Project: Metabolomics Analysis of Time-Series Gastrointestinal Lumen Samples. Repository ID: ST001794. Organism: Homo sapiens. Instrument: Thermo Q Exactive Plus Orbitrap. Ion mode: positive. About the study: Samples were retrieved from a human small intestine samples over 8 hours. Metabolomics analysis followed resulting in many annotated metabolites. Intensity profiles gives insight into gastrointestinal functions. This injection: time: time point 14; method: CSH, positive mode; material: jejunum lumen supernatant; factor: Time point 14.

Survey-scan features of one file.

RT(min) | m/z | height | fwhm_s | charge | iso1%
0.51 | 309.1685 | 2.3e5 | 2 | - | -
0.51 | 214.1094 | 1.8e5 | 8 | - | -
0.51 | 120.8337 | 1.6e5 | 1 | - | -
0.51 | 142.1595 | 1.6e5 | 3 | - | -
0.51 | 444.2979 | 1.3e5 | 3 | - | -
0.52 | 401.3388 | 8.4e5 | 2 | - | -
0.52 | 171.1498 | 8.1e5 | 2 | - | -
0.52 | 510.2822 | 6.2e5 | 2 | 1 | 29
0.52 | 308.2081 | 3.6e5 | 3 | - | -
0.52 | 384.2759 | 3.3e5 | 2 | - | -
0.52 | 376.3071 | 2.9e5 | 3 | - | -
0.52 | 195.1387 | 2.3e5 | 4 | - | -
0.52 | 259.2392 | 2.0e5 | 3 | - | -
0.52 | 572.2526 | 2.0e5 | 2 | - | -
0.52 | 353.2313 | 1.9e5 | 1 | - | -
0.52 | 304.1763 | 1.6e5 | 2 | - | -
0.52 | 282.2053 | 1.6e5 | 1 | - | -
0.52 | 245.1871 | 1.6e5 | 2 | - | -
0.52 | 276.1454 | 1.5e5 | 2 | - | -
0.52 | 242.2124 | 1.3e5 | 2 | - | -
0.52 | 315.1352 | 1.3e5 | 2 | - | -
0.52 | 348.2758 | 5.8e5 | 2 | 1 | 17
0.52 | 233.1909 | 5.4e5 | 2 | - | -
0.52 | 573.3266 | 3.7e5 | 2 | - | -
0.52 | 169.1230 | 3.6e5 | 2 | - | -
0.52 | 144.9827 | 3.1e5 | 88 | - | -
0.52 | 350.2185 | 2.3e5 | 2 | - | -
0.52 | 320.2447 | 2.0e5 | 4 | - | -
0.52 | 278.1609 | 1.9e5 | 2 | - | -
0.52 | 444.2613 | 1.7e5 | 2 | - | -
0.53 | 364.2345 | 7.6e5 | 2 | - | -
0.53 | 264.2333 | 7.3e5 | 2 | - | -
0.53 | 123.1173 | 4.5e5 | 3 | - | -
0.53 | 322.1873 | 4.4e5 | 2 | - | -
0.53 | 474.3443 | 4.2e5 | 2 | - | -
0.53 | 336.2032 | 3.4e5 | 2 | - | -
0.53 | 541.3506 | 3.0e5 | 2 | - | -
0.53 | 341.1585 | 1.9e5 | 2 | - | -
0.53 | 301.1658 | 1.6e5 | 2 | - | -
0.53 | 173.1655 | 1.3e5 | 3 | - | -
0.53 | 277.1293 | 1.2e5 | 1 | - | -
0.54 | 376.2707 | 7.5e5 | 2 | - | -
0.54 | 399.2635 | 2.3e5 | 2 | - | -
0.54 | 470.2898 | 2.1e5 | 2 | - | -
0.54 | 353.1949 | 2.0e5 | 2 | - | -
0.54 | 423.3211 | 2.0e5 | 2 | - | -
0.55 | 178.1233 | 6.2e5 | 2 | 1 | 14
0.55 | 316.2496 | 4.9e5 | 2 | - | -
0.55 | 214.1452 | 4.0e5 | 4 | - | -
0.55 | 340.2320 | 3.8e5 | 2 | - | -
0.55 | 481.2998 | 2.5e5 | 2 | - | -
0.55 | 315.3018 | 1.5e5 | 3 | - | -
0.55 | 331.0614 | 1.5e5 | 2 | - | -
0.55 | 382.2599 | 1.2e5 | 7 | - | -
0.56 | 212.0209 | 7.4e5 | 2 | - | -
0.56 | 193.1596 | 5.1e5 | 3 | - | -
0.56 | 211.1704 | 4.2e5 | 3 | - | -
0.56 | 281.1960 | 3.7e5 | 2 | - | -
0.56 | 175.1488 | 3.1e5 | 4 | 1 | 11
0.56 | 156.1390 | 1.6e5 | 2 | - | -
0.56 | 272.2344 | 1.6e5 | 3 | - | -
0.56 | 329.3177 | 1.4e5 | 3 | - | -
0.56 | 484.3112 | 6.8e5 | 2 | - | -
0.56 | 142.0043 | 2.8e5 | 3 | - | -
0.56 | 292.2645 | 2.7e5 | 2 | - | -
0.56 | 340.2496 | 2.6e5 | 3 | - | -
0.56 | 239.1289 | 1.8e5 | 2 | - | -
0.56 | 261.1110 | 1.8e5 | 2 | - | -
0.56 | 163.0760 | 1.4e5 | 3 | - | -
0.56 | 284.1867 | 1.3e5 | 3 | - | -
0.57 | 214.0314 | 4.6e5 | 3 | - | -
0.57 | 292.1765 | 4.2e5 | 2 | - | -
0.57 | 399.3237 | 2.9e5 | 3 | - | -
0.57 | 417.2530 | 2.8e5 | 2 | - | -
0.57 | 320.2081 | 2.8e5 | 3 | - | -
0.57 | 288.9232 | 2.5e5 | 4 | - | -
0.57 | 421.3055 | 2.4e5 | 2 | - | -
0.57 | 412.3073 | 1.6e5 | 2 | - | -
0.57 | 198.1968 | 1.4e5 | 4 | - | -
0.57 | 215.1278 | 1.3e5 | 2 | - | -
0.58 | 220.9352 | 2.3e5 | 4 | - | -
0.58 | 184.1704 | 1.7e5 | 2 | - | -
0.58 | 380.2659 | 1.5e5 | 2 | - | -
0.59 | 460.2710 | 5.6e5 | 2 | 1 | 32
0.59 | 409.1636 | 4.5e5 | 2 | - | -
0.59 | 384.2758 | 2.7e5 | 3 | - | -
0.59 | 446.3128 | 2.6e5 | 6 | - | -
0.59 | 526.2668 | 2.6e5 | 2 | - | -
0.59 | 431.2195 | 6.3e5 | 2 | - | -
0.59 | 445.2350 | 4.3e5 | 2 | - | -
0.59 | 267.1238 | 4.1e5 | 2 | - | -
0.59 | 418.2239 | 3.6e5 | 2 | - | -
0.59 | 365.3174 | 3.0e5 | 2 | - | -
0.59 | 330.2651 | 3.0e5 | 2 | - | -
0.59 | 272.2230 | 2.9e5 | 1 | - | -
0.59 | 506.3495 | 2.6e5 | 1 | - | -
0.59 | 366.2654 | 2.6e5 | 2 | - | -
0.59 | 298.2751 | 2.6e5 | 2 | - | -
0.59 | 397.3076 | 2.6e5 | 3 | - | -
0.59 | 254.2125 | 2.5e5 | 1 | - | -
0.59 | 483.2949 | 1.9e5 | 2 | - | -
0.59 | 375.3230 | 1.6e5 | 3 | - | -
0.59 | 280.2646 | 1.5e5 | 6 | - | -
0.59 | 478.3395 | 1.3e5 | 1 | - | -
0.60 | 916.6668 | 7.2e5 | 1 | 1 | 55
0.60 | 481.3653 | 6.4e5 | 2 | 1 | 32
0.60 | 449.3396 | 6.3e5 | 2 | - | -
0.60 | 551.4439 | 5.8e5 | 4 | - | -
0.60 | 339.2695 | 5.6e5 | 2 | - | -
0.60 | 508.3765 | 5.4e5 | 2 | - | -
0.60 | 236.1685 | 5.0e5 | 5 | - | -
0.60 | 450.3598 | 4.7e5 | 2 | - | -
0.60 | 930.1047 | 3.8e5 | 1 | - | -
0.60 | 919.1137 | 3.5e5 | 1 | 2 | 94
0.60 | 450.1508 | 3.2e5 | 3 | - | -
0.60 | 523.4125 | 3.0e5 | 3 | - | -
0.60 | 765.4707 | 2.7e5 | 2 | - | -
0.60 | 493.3653 | 2.1e5 | 2 | - | -
0.60 | 123.8428 | 2.0e5 | 3 | - | -
0.60 | 694.4563 | 1.7e5 | 3 | - | -
0.60 | 321.2589 | 1.6e5 | 1 | - | -
0.60 | 224.9057 | 1.5e5 | 3 | - | -
0.61 | 537.4280 | 5.2e5 | 4 | - | -
0.61 | 199.1812 | 3.1e5 | 3 | - | -
0.61 | 260.1508 | 2.6e5 | 2 | - | -
0.61 | 348.2028 | 2.2e5 | 2 | - | -
0.61 | 201.1645 | 1.9e5 | 3 | - | -
0.61 | 1143.7729 | 1.8e5 | 3 | - | -
0.61 | 332.2080 | 7.0e5 | 2 | - | -
0.61 | 287.1500 | 4.1e5 | 2 | - | -
0.61 | 243.1237 | 1.9e5 | 2 | - | -
0.61 | 288.1817 | 1.7e5 | 3 | - | -
0.62 | 494.2872 | 6.8e5 | 4 | 1 | 30
0.62 | 562.2751 | 1.9e5 | 5 | - | -
0.63 | 343.2968 | 8.8e5 | 1 | - | -
0.63 | 219.1387 | 2.6e5 | 2 | - | -
0.63 | 717.3695 | 2.2e5 | 5 | - | -
0.63 | 229.1444 | 1.9e5 | 5 | - | -
0.63 | 538.4314 | 1.7e5 | 3 | - | -
0.63 | 353.2701 | 1.7e5 | 7 | - | -
0.63 | 509.3787 | 1.6e5 | 3 | - | -
0.63 | 346.2602 | 1.3e5 | 3 | - | -
0.64 | 943.6036 | 7.7e5 | 2 | 1 | 65
0.64 | 937.5885 | 5.9e5 | 2 | 1 | 56
0.64 | 214.0340 | 5.3e5 | 7 | - | -
0.64 | 488.2705 | 5.2e5 | 3 | 1 | 24
0.64 | 328.3222 | 4.2e5 | 2 | - | -
0.64 | 269.1758 | 3.3e5 | 2 | - | -
0.64 | 959.5687 | 3.3e5 | 4 | 1 | 79
0.64 | 230.4013 | 2.2e5 | 3 | - | -
0.64 | 230.4081 | 1.5e5 | 3 | - | -
0.64 | 296.2597 | 1.5e5 | 5 | - | -
0.64 | 263.0826 | 6.1e5 | 2 | - | -
0.64 | 404.3022 | 5.1e5 | 3 | 1 | 27
0.64 | 327.0093 | 3.9e5 | 2 | - | -
0.64 | 329.0065 | 3.6e5 | 2 | - | -
0.64 | 363.3020 | 3.6e5 | 2 | 1 | 17
0.64 | 351.2545 | 2.2e5 | 3 | - | -
0.64 | 369.2649 | 2.2e5 | 2 | - | -
0.64 | 401.3389 | 1.9e5 | 3 | - | -
0.64 | 196.1790 | 1.5e5 | 26 | - | -
0.65 | 286.1449 | 8.0e5 | 2 | - | -
0.65 | 484.3651 | 4.8e5 | 2 | - | -
0.65 | 426.3228 | 4.7e5 | 2 | - | -
0.65 | 556.2582 | 3.8e5 | 4 | - | -
0.65 | 374.0644 | 2.2e5 | 2 | - | -
0.65 | 159.1517 | 2.1e5 | 2 | - | -
0.65 | 372.0675 | 1.8e5 | 2 | - | -
0.65 | 225.1969 | 1.4e5 | 1 | - | -
0.65 | 323.2231 | 1.3e5 | 2 | - | -
0.66 | 555.3160 | 4.2e5 | 3 | - | -
0.66 | 624.2454 | 2.1e5 | 4 | - | -
0.66 | 196.1598 | 1.3e5 | 25 | - | -
0.66 | 385.3437 | 6.3e5 | 2 | 1 | 22
0.66 | 365.3175 | 2.9e5 | 2 | - | -
0.66 | 358.2966 | 2.5e5 | 4 | - | -
0.67 | 392.2799 | 4.4e5 | 2 | 1 | 29
0.67 | 407.3258 | 2.4e5 | 2 | - | -
0.67 | 364.2343 | 1.5e5 | 3 | - | -
0.67 | 311.1865 | 1.4e5 | 2 | - | -
0.68 | 135.1021 | 5.3e5 | 4 | - | -
0.68 | 419.2419 | 4.0e5 | 2 | - | -
0.68 | 442.3180 | 3.8e5 | 2 | - | -
0.68 | 198.1774 | 2.4e5 | 45 | - | -
0.68 | 508.3651 | 2.4e5 | 2 | - | -
0.68 | 341.1973 | 1.5e5 | 2 | - | -
0.68 | 277.2171 | 1.5e5 | 2 | - | -
0.68 | 525.3917 | 1.3e5 | 3 | - | -
0.68 | 240.1968 | 1.3e5 | 2 | - | -
0.69 | 460.2713 | 2.9e5 | 3 | 1 | 24
0.69 | 415.2132 | 1.2e5 | 2 | - | -
0.70 | 381.3127 | 5.3e5 | 2 | - | -
0.70 | 172.1703 | 3.9e5 | 2 | - | -
0.70 | 403.2949 | 2.7e5 | 2 | - | -
0.70 | 465.3047 | 1.4e5 | 2 | - | -
0.70 | 484.3653 | 5.5e5 | 2 | 1 | 39
0.70 | 318.3015 | 3.4e5 | 2 | - | -
0.70 | 256.2282 | 2.1e5 | 4 | - | -
0.71 | 309.2273 | 5.8e5 | 2 | - | -
0.71 | 301.2861 | 5.2e5 | 2 | 1 | 22
